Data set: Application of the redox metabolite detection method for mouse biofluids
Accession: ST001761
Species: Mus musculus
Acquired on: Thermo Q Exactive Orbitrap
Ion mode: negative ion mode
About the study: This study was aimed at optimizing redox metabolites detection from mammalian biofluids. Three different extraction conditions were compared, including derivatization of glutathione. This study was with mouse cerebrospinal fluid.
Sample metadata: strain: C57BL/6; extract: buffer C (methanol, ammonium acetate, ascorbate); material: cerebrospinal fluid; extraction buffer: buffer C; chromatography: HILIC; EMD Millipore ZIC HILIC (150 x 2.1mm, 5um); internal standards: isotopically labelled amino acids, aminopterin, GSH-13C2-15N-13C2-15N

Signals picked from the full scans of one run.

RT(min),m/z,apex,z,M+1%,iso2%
7.67,231.063,2.2e4,-,-,-
7.69,124.988,8.8e4,-,-,-
7.69,201.041,7.2e4,-,-,-
7.69,192.041,6.6e4,-,-,-
7.69,92.022,5.4e4,-,-,-
7.69,142.918,4.5e4,-,-,-
7.69,220.767,4.3e4,-,-,-
7.69,140.920,3.8e4,-,-,-
7.69,252.936,3.8e4,-,-,-
7.69,248.079,3.4e4,-,-,-
7.69,298.048,3.3e4,-,-,-
7.69,287.053,3.0e4,-,-,-
7.69,130.999,3.0e4,-,-,-
7.69,111.045,2.8e4,-,-,-
7.69,485.128,2.7e4,-,-,-
7.69,270.252,2.4e4,-,-,-
7.69,477.071,2.3e4,-,-,-
7.69,297.245,2.2e4,-,-,-
7.72,78.919,1.6e5,-,-,-
7.72,163.017,1.3e5,-,-,-
7.72,173.016,1.2e5,-,-,-
7.72,377.053,1.1e5,-,-,-
7.72,190.044,8.7e4,-,-,-
7.72,271.961,7.9e4,-,-,-
7.72,103.000,4.2e4,-,-,-
7.72,93.019,3.2e4,-,-,-
7.72,234.000,2.9e4,-,-,-
7.72,173.082,2.7e4,-,-,-
7.72,387.040,2.6e4,-,-,-
7.72,276.041,2.3e4,-,-,-
7.74,128.997,1.9e5,-,-,-
7.74,80.917,1.8e5,-,-,-
7.74,101.061,1.7e5,-,-,-
7.74,486.112,4.1e4,-,-,-
7.74,379.034,3.4e4,-,-,-
7.74,225.187,3.1e4,-,-,-
7.74,249.171,2.5e4,-,-,-
7.74,199.098,2.5e4,-,-,-
7.74,343.980,2.3e4,-,-,-
7.74,288.957,2.3e4,-,-,-
7.76,380.053,9.8e4,-,-,-
7.76,361.058,8.3e4,-,-,-
7.76,379.070,4.8e4,-,-,-
7.76,466.102,4.7e4,1,12,-
7.77,380.066,1.7e5,-,-,-
7.77,359.024,1.2e5,-,-,-
7.77,96.978,1.2e5,-,-,-
7.77,589.077,1.1e5,1,20,-
7.77,344.032,7.9e4,-,-,-
7.77,378.998,7.2e4,-,-,-
7.77,344.977,6.6e4,-,-,-
7.77,397.009,6.0e4,-,-,-
7.77,163.013,4.9e4,-,-,-
7.77,131.035,4.9e4,-,-,-
7.77,164.981,4.3e4,-,-,-
7.77,163.003,4.1e4,-,-,-
7.77,335.016,4.1e4,-,-,-
7.77,163.040,4.0e4,-,-,-
7.77,431.031,4.0e4,-,-,-
7.77,137.025,3.5e4,-,-,-
7.77,113.061,3.4e4,-,-,-
7.77,234.159,3.2e4,-,-,-
7.77,116.960,3.1e4,-,-,-
7.77,241.145,2.9e4,-,-,-
7.77,143.036,2.4e4,-,-,-
7.77,321.028,2.4e4,-,-,-
7.77,163.080,2.3e4,-,-,-
7.77,335.004,2.3e4,-,-,-
7.77,290.069,2.2e4,-,-,-
7.77,375.038,2.2e4,-,-,-
7.79,373.063,5.4e4,-,-,-
7.79,130.018,1.6e5,-,-,-
7.79,334.057,9.4e4,-,-,-
7.79,185.007,6.7e4,-,-,-
7.79,204.015,6.7e4,-,-,-
7.79,372.080,5.1e4,-,-,-
7.79,335.027,4.2e4,-,-,-
7.79,91.040,3.9e4,-,-,-
7.79,376.008,3.8e4,-,-,-
7.79,299.045,2.7e4,-,-,-
7.79,230.968,2.6e4,-,-,-
7.79,370.064,2.5e4,-,-,-
7.79,164.057,2.4e4,-,-,-
7.79,243.063,2.2e4,-,-,-
7.82,163.017,1.8e5,-,-,-
7.82,178.816,5.7e4,-,-,-
7.82,183.103,4.3e4,-,-,-
7.82,220.147,4.2e4,-,-,-
7.82,374.010,4.0e4,-,-,-
7.82,367.359,2.4e4,-,-,-
7.84,346.031,3.5e4,-,-,-
7.84,247.994,1.6e5,-,-,-
7.84,562.066,1.1e5,1,22,-
7.84,362.987,8.6e4,-,-,-
7.84,222.765,8.4e4,-,-,-
7.84,224.763,6.4e4,-,-,-
7.84,234.062,6.2e4,-,-,-
7.84,111.020,4.3e4,-,-,-
7.84,748.083,3.8e4,-,-,-
7.84,176.817,3.4e4,-,-,-
7.84,377.084,3.0e4,-,-,-
7.84,140.036,2.5e4,-,-,-
7.84,381.068,2.4e4,-,-,-
7.84,465.105,2.4e4,-,-,-
7.84,350.078,2.3e4,-,-,-
7.84,344.074,2.2e4,-,-,-
7.87,128.983,2.2e5,-,-,-
7.87,446.991,1.4e5,1,22,-
7.87,330.060,9.0e4,-,-,-
7.87,359.049,4.9e4,-,-,-
7.87,150.002,4.4e4,-,-,-
7.87,266.931,4.3e4,-,-,-
7.87,209.989,4.0e4,-,-,-
7.87,302.052,2.9e4,-,-,-
7.87,357.025,2.9e4,-,-,-
7.87,159.066,2.8e4,-,-,-
7.87,354.068,2.8e4,-,-,-
7.87,540.069,2.5e4,-,-,-
7.87,223.076,2.5e4,-,-,-
7.87,335.011,2.3e4,-,-,-
7.87,392.025,2.2e4,-,-,-
7.89,266.999,2.4e5,-,-,-
7.89,222.981,1.2e5,-,-,-
7.89,351.074,9.0e4,-,-,-
7.89,144.002,6.4e4,-,-,-
7.89,332.057,5.7e4,-,-,-
7.89,199.001,5.5e4,-,-,-
7.89,329.062,3.9e4,-,-,-
7.89,434.009,3.8e4,-,-,-
7.89,166.033,3.6e4,-,-,-
7.89,453.013,3.3e4,-,-,-
7.89,93.019,3.0e4,-,-,-
7.89,351.003,2.8e4,-,-,-
7.89,273.947,2.7e4,-,-,-
7.92,535.053,1.7e5,1,18,-
7.92,353.037,7.7e4,-,-,-
7.92,152.996,6.3e4,-,-,-
7.92,395.045,6.2e4,-,-,-
7.92,100.988,5.4e4,-,-,-
7.92,264.933,3.7e4,-,-,-
7.92,244.985,2.6e4,-,-,-
7.92,408.994,2.5e4,-,-,-
7.92,249.171,2.4e4,-,-,-
7.94,331.054,1.7e5,-,-,-
7.94,124.988,1.4e5,-,-,-
7.94,294.083,1.4e5,-,-,-
7.94,105.008,1.2e5,-,-,-
7.94,458.116,1.2e5,-,-,-
7.94,309.053,9.1e4,-,-,-
7.94,406.998,6.2e4,-,-,-
7.94,126.020,5.1e4,-,-,-
7.94,357.057,4.2e4,-,-,-
7.94,277.056,3.9e4,-,-,-
7.94,294.180,3.8e4,-,-,-
7.94,337.205,2.4e4,-,-,-
7.96,290.057,6.6e4,-,-,-
7.96,379.069,4.9e4,-,-,-
7.96,275.021,2.7e4,-,-,-
7.97,160.842,2.5e5,-,-,-
7.97,380.065,2.3e5,-,-,-
7.97,380.052,1.8e5,-,-,-
7.97,413.084,1.6e5,-,-,-
7.97,409.044,1.4e5,-,-,-
7.97,182.010,1.3e5,-,-,-
7.97,228.009,1.1e5,-,-,-
7.97,189.021,1.1e5,-,-,-
7.97,390.049,9.8e4,-,-,-
7.97,277.037,9.7e4,-,-,-
7.97,306.985,9.5e4,-,-,-
7.97,305.033,7.5e4,-,-,-
7.97,160.962,6.9e4,-,-,-
7.97,266.002,6.8e4,-,-,-
7.97,262.062,6.7e4,-,-,-
7.97,249.042,6.5e4,-,-,-
7.97,247.063,5.4e4,-,-,-
7.97,261.006,5.4e4,-,-,-
7.97,136.863,5.3e4,-,-,-
7.97,255.062,4.8e4,-,-,-
7.97,231.032,4.7e4,-,-,-
7.97,278.942,4.6e4,-,-,-
7.97,319.048,4.3e4,-,-,-
7.97,371.009,4.2e4,-,-,-
7.97,379.033,4.1e4,-,-,-
7.97,274.057,4.0e4,-,-,-
7.97,246.057,4.0e4,-,-,-
7.97,378.038,3.7e4,-,-,-
7.97,299.044,3.6e4,-,-,-
7.97,323.079,3.2e4,-,-,-
7.97,185.119,3.1e4,-,-,-
7.97,333.028,3.1e4,-,-,-
7.97,262.153,3.1e4,-,-,-
7.97,231.051,3.0e4,-,-,-
7.97,387.105,2.9e4,-,-,-
7.97,224.083,2.7e4,-,-,-
7.97,294.977,2.6e4,-,-,-
7.97,283.257,2.6e4,-,-,-
7.97,543.108,2.4e4,-,-,-
7.99,299.062,1.4e5,-,-,-
7.99,215.033,8.3e4,-,-,-
7.99,365.013,7.3e4,-,-,-
